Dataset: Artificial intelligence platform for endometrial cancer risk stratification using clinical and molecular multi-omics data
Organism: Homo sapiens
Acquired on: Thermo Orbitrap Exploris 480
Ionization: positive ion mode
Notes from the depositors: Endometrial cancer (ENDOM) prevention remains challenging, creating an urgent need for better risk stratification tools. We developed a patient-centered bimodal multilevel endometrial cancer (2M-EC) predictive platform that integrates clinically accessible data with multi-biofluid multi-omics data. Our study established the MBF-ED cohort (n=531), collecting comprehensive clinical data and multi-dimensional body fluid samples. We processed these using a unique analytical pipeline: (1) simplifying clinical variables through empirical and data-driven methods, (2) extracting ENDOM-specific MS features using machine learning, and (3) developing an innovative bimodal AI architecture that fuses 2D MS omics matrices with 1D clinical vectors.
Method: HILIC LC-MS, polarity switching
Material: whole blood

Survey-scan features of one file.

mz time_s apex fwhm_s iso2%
826.856 423 9.7e5 4 -
728.943 423 8.1e5 13 -
662.851 423 8.0e5 4 -
834.908 423 7.3e5 7 -
1114.875 423 6.9e5 3 -
286.916 423 6.1e6 6 -
368.919 423 4.9e6 5 -
284.870 423 4.0e6 4 -
180.894 423 3.8e6 5 -
704.861 423 3.1e6 5 -
532.925 423 3.0e6 5 -
388.855 423 2.8e6 5 -
352.888 423 2.5e6 5 -
474.883 423 2.4e6 5 -
720.893 423 1.9e6 5 -
1032.873 423 1.8e6 5 -
785.921 423 1.7e6 4 -
262.888 423 1.6e6 3 -
552.861 423 1.5e6 5 -
385.027 423 1.3e6 7 -
763.906 423 1.2e6 3 -
696.931 423 1.2e6 6 -
426.903 423 1.2e6 3 -
399.005 423 1.2e6 5 -
810.824 423 1.1e6 4 -
850.884 423 1.0e6 5 -
628.958 423 9.9e5 8 -
310.877 423 9.4e5 3 -
633.895 423 9.2e5 3 -
986.837 423 8.6e5 4 -
204.967 423 8.5e5 11 -
580.847 423 8.2e5 3 -
428.847 423 8.0e5 3 -
614.872 423 5.8e5 5 -
442.970 424 2.5e6 5 -
464.952 424 2.3e6 5 -
622.858 424 2.3e6 6 -
638.890 424 2.0e6 5 -
420.988 424 1.9e6 5 -
392.880 424 1.5e6 5 -
458.852 424 1.3e6 4 -
510.850 424 1.3e6 3 -
270.885 424 1.2e6 3 -
595.004 424 1.1e6 13 -
898.929 424 8.7e5 3 -
744.854 424 7.7e5 3 -
546.955 425 1.3e6 6 -
540.855 425 1.3e6 5 -
727.879 425 9.9e5 5 -
915.907 425 9.9e5 14 -
156.042 425 9.1e5 11 -
652.919 425 9.0e5 11 -
384.964 425 7.3e5 3 -
524.956 425 5.8e5 6 -
988.920 425 1.1e6 4 -
816.926 425 1.0e6 12 -
734.923 425 1.0e6 10 -
104.997 425 8.9e5 9 -
739.419 425 6.5e5 9 -
569.029 426 5.7e6 5 -
510.988 426 5.3e6 7 -
651.032 426 4.6e6 6 -
756.996 426 4.1e6 5 24
839.000 426 2.7e6 5 -
623.051 426 1.7e6 5 -
317.012 426 1.7e6 7 -
921.003 426 1.7e6 7 -
712.946 426 1.5e6 5 -
338.994 426 1.5e6 5 -
714.989 426 1.4e6 4 -
601.069 426 1.4e6 4 -
815.039 426 1.3e6 5 -
1026.968 426 1.3e6 3 -
1003.007 426 1.1e6 6 -
609.022 426 9.4e5 8 -
897.040 426 9.4e5 5 -
383.042 426 9.1e5 8 -
777.908 426 8.7e5 4 -
753.948 426 8.7e5 7 -
864.973 426 7.5e5 7 -
841.014 426 7.3e5 5 -
809.441 426 7.2e5 5 -
156.077 426 7.1e5 5 -
160.060 426 6.9e5 5 -
659.964 426 6.5e5 4 -
445.016 427 6.1e6 6 -
592.990 427 5.5e6 5 -
674.994 427 4.5e6 5 25
428.985 427 3.4e6 6 -
468.977 427 3.2e6 6 -
527.018 427 3.2e6 5 -
550.980 427 3.0e6 6 -
698.955 427 2.9e6 5 -
780.958 427 2.7e6 5 -
632.983 427 2.5e6 6 -
862.961 427 2.4e6 5 -
733.035 427 2.4e6 5 -
616.952 427 2.2e6 6 -
295.031 427 1.7e6 5 -
700.966 427 1.7e6 4 -
557.106 427 1.7e6 3 -
944.964 427 1.4e6 8 -
886.922 427 1.4e6 5 -
579.087 427 1.3e6 4 -
722.915 427 1.2e6 3 -
724.927 427 1.2e6 7 -
968.927 427 1.1e6 5 -
217.082 427 1.1e6 6 -
782.971 427 9.9e5 13 -
906.916 427 9.8e5 15 -
239.064 427 9.6e5 5 -
729.016 427 8.7e5 3 -
535.124 427 8.7e5 3 -
663.044 427 8.5e5 3 -
186.984 427 8.5e5 7 -
189.087 427 8.1e5 4 -
199.991 427 8.0e5 13 -
741.967 427 7.9e5 4 -
806.931 427 7.4e5 7 -
888.932 427 5.9e5 7 -
657.415 427 5.7e5 6 -
686.436 427 5.2e5 7 -
534.948 427 1.7e6 5 -
697.915 427 1.7e6 10 -
804.918 427 1.3e6 4 -
683.925 427 1.1e6 4 -
618.965 427 8.5e5 16 -
695.905 427 7.8e5 5 -
834.979 427 7.5e5 4 -
792.400 427 5.4e5 4 -
992.885 427 5.4e5 4 -
80.771 427 5.1e5 9 -
221.051 428 5.7e6 22 -
128.959 428 8.4e5 10 -
514.925 428 6.5e5 9 -
938.864 429 2.4e6 12 -
660.908 429 2.2e6 10 -
1020.868 429 2.0e6 9 -
779.918 429 1.6e6 7 -
1102.872 429 1.4e6 10 -
615.912 429 1.4e6 5 -
481.930 429 1.3e6 19 -
962.826 429 1.3e6 11 -
639.874 429 1.3e6 10 -
521.926 429 1.3e6 19 -
827.840 429 1.1e6 6 -
684.869 429 1.1e6 16 -
758.883 429 9.8e5 9 -
897.863 429 9.6e5 7 -
738.915 429 9.5e5 8 -
954.896 429 9.2e5 9 -
640.913 429 8.8e5 5 -
930.878 429 8.4e5 10 -
997.910 429 7.9e5 7 -
618.897 429 7.4e5 12 -
833.402 429 7.2e5 5 -
751.399 429 7.1e5 7 -
775.925 429 6.8e5 5 -
979.865 429 6.7e5 9 -
978.857 429 6.4e5 12 -
868.986 429 6.1e5 5 -
415.959 429 6.1e5 15 -
676.880 429 5.3e5 9 -
954.840 429 5.2e5 9 -
684.925 429 3.8e6 15 -
645.936 429 2.3e6 19 -
283.026 429 2.0e6 21 -
709.895 429 1.8e6 12 -
242.962 429 1.7e6 21 -
791.897 429 1.6e6 10 -
742.911 429 1.5e6 19 -
1044.829 429 1.4e6 7 -
885.882 429 1.3e6 7 -
656.913 429 1.2e6 9 -
766.872 429 1.2e6 13 -
803.880 429 1.2e6 9 -
512.932 429 1.1e6 11 -
348.997 429 1.1e6 19 -
848.874 429 1.1e6 9 -
844.879 429 8.6e5 3 -
594.935 429 8.4e5 5 -
909.844 429 7.8e5 5 -
722.378 429 5.5e5 5 -
848.932 430 1.1e6 14 -
492.908 430 9.6e5 15 -
587.894 430 9.5e5 12 -
574.910 430 7.6e5 12 -
533.909 431 1.1e6 7 -
598.872 431 9.9e5 9 -
557.870 431 8.0e5 5 -
516.869 431 7.5e5 7 -
868.841 431 7.5e5 7 -
569.850 431 7.2e5 8 -
1126.832 431 5.7e5 9 -
856.861 431 3.4e6 11 -
766.928 431 2.5e6 11 -
414.898 431 1.6e6 13 -
872.893 431 1.5e6 11 -
814.851 431 1.5e6 9 -
704.835 431 1.3e6 9 -
